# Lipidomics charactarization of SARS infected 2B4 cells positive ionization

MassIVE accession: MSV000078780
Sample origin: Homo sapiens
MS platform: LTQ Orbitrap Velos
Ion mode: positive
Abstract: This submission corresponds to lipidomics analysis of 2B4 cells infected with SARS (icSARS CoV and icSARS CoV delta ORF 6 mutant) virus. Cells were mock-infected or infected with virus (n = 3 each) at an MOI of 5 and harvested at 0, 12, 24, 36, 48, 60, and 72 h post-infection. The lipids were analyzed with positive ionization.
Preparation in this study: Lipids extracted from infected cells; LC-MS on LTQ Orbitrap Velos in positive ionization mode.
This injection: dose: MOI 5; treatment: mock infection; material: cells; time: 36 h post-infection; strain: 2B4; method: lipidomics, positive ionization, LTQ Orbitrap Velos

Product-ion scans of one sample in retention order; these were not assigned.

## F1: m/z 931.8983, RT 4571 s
287.0512   36; 579.6033   12; 593.7155   4; 619.8049   4; 632.5979   6; 647.6515   71
649.6865   8; 675.6777   100; 676.2989   5; 914.7225   5

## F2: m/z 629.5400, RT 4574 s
267.2171   5; 271.1924   10; 289.2422   7; 327.2741   4; 341.3120   100; 342.2901   46
343.3126   28; 345.2773   23; 611.5441   4; 612.5972   4

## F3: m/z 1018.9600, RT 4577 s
605.5723   86; 633.6060   32; 661.6548   5; 663.7068   7; 689.6998   22; 691.7279   14
717.6927   100; 719.7163   67; 745.7473   9; 1002.0096   8

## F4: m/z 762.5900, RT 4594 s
184.0199   100; 185.0101   21; 186.0582   12; 378.2650   4; 577.5873   19; 621.6221   4
744.3815   7; 745.6981   4

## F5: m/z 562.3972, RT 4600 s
279.2811   21; 280.3024   25; 384.3115   15; 475.3485   15; 502.5777   19; 505.4151   16
544.5198   100; 545.4927   96; 546.3769   18; 553.9744   25

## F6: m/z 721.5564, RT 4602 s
184.0376   100; 185.1200   18; 580.5962   7; 592.7956   7; 595.4199   74; 596.4816   8
597.5914   11; 606.4600   59; 661.5511   26; 704.3925   41

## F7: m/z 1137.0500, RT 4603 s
833.8995   5; 834.8436   18; 835.8022   27; 861.8672   12; 862.8406   57; 863.8419   100

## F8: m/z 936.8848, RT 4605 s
283.0119   8; 551.5768   8; 579.5446   84; 607.6577   25; 635.6126   100; 636.6367   3
663.6732   70; 675.8694   3; 676.5123   15; 677.5498   6

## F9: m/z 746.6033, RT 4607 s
184.0187   100; 605.5790   82; 606.3394   2; 623.6257   2; 703.5403   17; 704.5526   2
728.6317   3; 729.5660   2

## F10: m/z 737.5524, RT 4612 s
263.2310   100; 475.4521   9; 544.6198   6; 583.7480   8; 597.5295   8; 617.5989   7
663.3990   39; 719.1760   10; 719.9122   28; 720.7905   9

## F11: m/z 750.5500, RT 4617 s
359.2152   7; 361.3257   21; 364.2484   100; 387.2985   38; 390.3465   77; 392.2978   30
609.6167   13; 626.6597   8; 707.6195   13; 732.5891   33

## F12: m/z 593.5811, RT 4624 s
141.1043   16; 183.1633   20; 239.2404   16; 281.2287   19; 309.3158   25; 337.4074   36
575.5276   27; 576.4544   23; 584.9521   100; 585.5626   29
